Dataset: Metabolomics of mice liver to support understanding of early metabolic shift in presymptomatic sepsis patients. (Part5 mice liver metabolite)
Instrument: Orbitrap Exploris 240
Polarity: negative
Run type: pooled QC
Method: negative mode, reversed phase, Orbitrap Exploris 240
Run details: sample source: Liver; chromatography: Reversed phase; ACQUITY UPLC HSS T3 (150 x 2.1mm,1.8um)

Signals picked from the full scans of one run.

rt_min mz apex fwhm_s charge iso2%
4.16 145.931 2.6e6 15 1 1
4.19 360.099 3.0e6 4 1 2
4.19 275.010 1.8e6 5 - -
4.19 406.104 1.3e6 4 1 3
4.19 68.996 8.7e5 13 - -
4.19 276.018 7.1e5 4 1 5
4.19 231.020 6.7e5 4 1 -
4.19 316.109 5.6e5 4 1 -
4.19 89.024 4.6e5 21 - -
4.19 265.989 4.4e5 4 1 32
4.19 491.194 4.4e5 3 1 -
4.19 474.092 4.3e5 4 1 -
4.19 264.981 2.9e5 5 - -
4.21 102.949 4.0e5 12 1 -
4.26 217.119 4.9e5 4 1 -
4.28 135.031 2.2e6 3 1 -
4.28 89.024 4.5e5 36 - -
4.29 206.973 7.9e5 142 - -
4.29 102.949 3.1e5 9 - -
4.34 215.868 1.2e6 6 1 66
4.34 125.873 1.0e6 6 1 -
4.34 205.840 3.4e5 5 - -
4.34 207.837 3.3e5 6 - -
4.39 162.839 3.8e5 13 1 -
4.40 217.119 1.7e6 3 1 -
4.41 68.996 1.1e6 11 - -
4.41 180.067 4.3e5 3 - -
4.41 324.989 3.1e5 3 - -
4.44 286.189 6.9e5 3 1 -
4.45 160.842 3.7e5 12 - -
4.46 215.868 7.8e5 4 - -
4.46 125.873 6.4e5 4 1 69
4.46 217.866 4.9e5 4 1 15
4.47 225.897 1.3e6 4 1 -
4.47 135.902 1.0e6 4 - -
4.47 132.868 3.6e5 11 - -
4.47 134.865 2.9e5 11 - -
4.49 102.949 3.5e5 19 - -
4.51 611.145 8.0e6 3 1 21
4.51 231.932 1.8e6 3 - -
4.51 187.942 1.5e6 3 - -
4.51 277.086 7.9e5 2 - -
4.51 665.064 7.5e5 3 1 37
4.51 191.020 6.1e5 3 1 -
4.51 67.906 3.5e5 2 - -
4.52 103.040 3.0e5 3 - -
4.53 369.099 3.2e5 3 1 -
4.55 245.114 1.0e6 3 1 -
4.57 151.026 6.6e6 3 1 1
4.57 265.019 4.5e5 3 1 -
4.57 296.956 3.1e5 3 1 10
4.58 225.897 5.9e5 4 - -
4.58 135.902 4.7e5 4 - -
4.58 215.868 3.1e5 4 - -
4.58 125.873 2.9e5 4 - -
4.59 258.146 4.6e5 3 - -
4.60 231.135 7.2e5 3 1 -
4.61 243.062 1.5e7 3 1 2
4.61 357.055 9.4e6 3 1 3
4.61 279.039 7.9e6 3 1 31
4.61 112.986 6.1e6 4 1 -
4.61 289.068 2.0e6 3 1 -
4.61 306.058 1.7e6 3 1 -
4.61 367.927 1.5e6 3 1 60
4.61 387.985 1.1e6 3 1 3
4.61 377.956 8.8e5 4 1 28
4.61 342.987 5.0e5 3 - -
4.61 200.056 4.8e5 3 - -
4.61 202.079 4.2e5 4 - -
4.61 540.043 3.8e5 3 1 -
4.61 359.031 3.7e5 3 1 -
4.61 403.904 3.5e5 3 - -
4.61 405.901 2.9e5 3 - -
4.62 132.868 4.8e5 27 - -
4.62 134.865 3.5e5 27 - -
4.66 245.114 1.0e6 3 1 -
4.67 336.060 4.8e5 3 1 -
4.68 258.146 1.8e6 3 1 -
4.72 68.996 9.8e5 8 - -
4.72 155.874 3.6e5 26 - -
4.72 102.949 3.4e5 16 - -
4.76 231.135 1.7e6 3 1 -
4.76 178.978 7.9e5 60 - -
4.76 356.000 2.7e5 3 - -
4.77 170.871 3.0e5 25 - -
4.79 298.070 4.5e5 3 - -
4.80 337.044 1.3e6 3 1 -
4.84 146.939 1.0e6 25 - -
4.84 336.859 2.8e5 25 - -
4.85 180.900 2.9e5 25 - -
4.90 225.897 1.3e6 23 - -
4.90 135.902 1.1e6 23 1 32
4.90 145.931 1.1e6 12 - -
4.90 215.868 1.0e6 21 - -
4.90 125.873 8.6e5 11 - -
4.90 217.866 6.4e5 13 1 16
4.90 227.894 4.0e5 24 - -
4.93 259.130 7.9e5 3 1 -
4.97 127.870 5.9e5 21 - -
4.97 205.840 3.4e5 20 - -
4.97 207.837 3.2e5 20 - -
5.00 237.088 4.4e5 3 - -
5.01 201.124 1.2e6 3 1 -
5.01 126.881 3.1e5 25 1 -
5.03 429.126 6.6e5 3 1 -
5.04 68.996 1.1e6 13 - -
5.04 89.024 3.9e5 13 - -
5.05 267.073 2.5e7 3 1 2
5.05 381.066 5.9e6 3 1 3
5.05 112.986 5.9e6 4 1 -
5.05 259.130 2.7e6 3 1 -
5.05 535.155 2.1e6 3 1 -
5.05 325.108 1.5e6 3 1 -
5.05 330.069 1.4e6 3 1 -
5.05 303.050 1.2e6 3 1 30
5.05 413.004 4.2e5 3 1 11
5.05 320.173 3.6e5 3 1 -
5.05 411.996 3.0e5 4 - -
5.05 571.131 2.8e5 2 - -
5.06 360.071 1.9e6 3 1 -
5.06 391.938 3.8e5 4 1 54
5.06 589.074 3.1e5 3 1 -
5.10 625.161 1.0e6 3 1 20
5.12 187.109 4.8e5 3 - -
5.13 201.124 1.3e6 3 1 -
5.19 182.046 2.4e6 3 1 -
5.19 251.079 2.8e5 3 - -
5.20 68.996 7.5e5 4 - -
5.25 187.109 1.8e6 3 1 -
5.25 332.031 2.8e5 3 - -
5.26 146.939 1.0e6 12 - -
5.26 821.907 4.6e5 3 2 -
5.28 225.897 1.0e6 14 - -
5.28 135.902 8.7e5 14 - -
5.28 215.868 6.9e5 14 - -
5.28 125.873 6.6e5 13 - -
5.28 217.866 4.7e5 14 - -
5.28 127.870 4.2e5 14 - -
5.28 89.024 4.0e5 17 - -
5.28 227.894 3.0e5 14 - -
5.28 137.899 2.8e5 14 - -
5.29 865.423 3.0e5 3 2 -
5.30 251.104 8.4e5 3 1 -
5.30 233.097 3.8e5 3 - -
5.33 215.140 1.4e6 3 1 -
5.34 283.068 9.9e6 3 1 2
5.34 397.061 1.3e6 3 1 -
5.34 382.993 3.4e5 3 1 13
5.34 407.933 2.9e5 3 1 61
5.36 68.996 9.7e5 11 - -
5.41 373.220 2.7e5 3 1 -
5.43 265.119 5.7e5 3 1 -
5.45 316.188 3.8e5 3 - -
5.46 336.859 3.2e5 10 - -
5.46 180.900 3.1e5 10 - -
5.46 279.099 2.8e5 3 - -
5.48 215.868 7.5e5 9 - -
5.48 125.873 6.9e5 9 1 61
5.48 217.866 4.7e5 9 - -
5.51 265.083 7.4e5 3 1 -
5.51 662.158 2.9e5 3 1 20
5.51 272.125 2.8e5 3 - -
5.52 444.168 3.3e6 3 1 6
5.52 490.174 2.0e6 3 1 5
5.52 172.122 1.9e6 3 1 -
5.52 231.932 1.2e6 8 - -
5.52 318.052 1.2e6 4 1 5
5.52 308.023 1.1e6 3 1 35
5.52 617.297 1.1e6 3 - -
5.52 187.942 1.0e6 8 - -
5.52 241.083 8.3e5 3 - -
5.52 297.995 7.3e5 4 1 64
5.52 277.060 6.5e5 3 1 31
5.52 287.088 5.1e5 3 1 -
5.52 558.161 4.5e5 3 1 -
5.52 435.147 4.2e5 3 - -
5.52 461.220 4.1e5 3 - -
5.52 443.161 4.0e5 3 - -
5.52 434.139 3.9e5 3 - -
5.52 571.292 3.6e5 3 - -
5.52 129.019 3.5e5 3 - -
5.52 273.055 3.3e5 3 - -
5.52 475.983 3.3e5 3 1 -
5.52 400.178 2.9e5 3 - -
5.53 317.044 1.4e6 4 - -
5.53 355.076 9.8e5 3 1 -
5.53 307.016 2.7e5 5 - -
5.54 102.949 3.5e5 17 - -
5.55 436.118 1.0e6 3 1 -
5.55 482.123 4.8e5 3 1 -
5.57 428.068 3.2e6 3 1 -
5.57 68.996 1.4e6 28 - -
5.57 474.073 1.3e6 3 1 -
5.57 164.072 1.3e6 3 1 -
5.57 299.973 1.2e6 3 1 29
5.57 310.002 1.1e6 3 1 4
5.57 593.147 7.7e5 2 - -
5.57 381.155 7.3e5 3 - -
5.57 289.944 6.5e5 3 1 69
5.57 459.171 5.3e5 3 - -
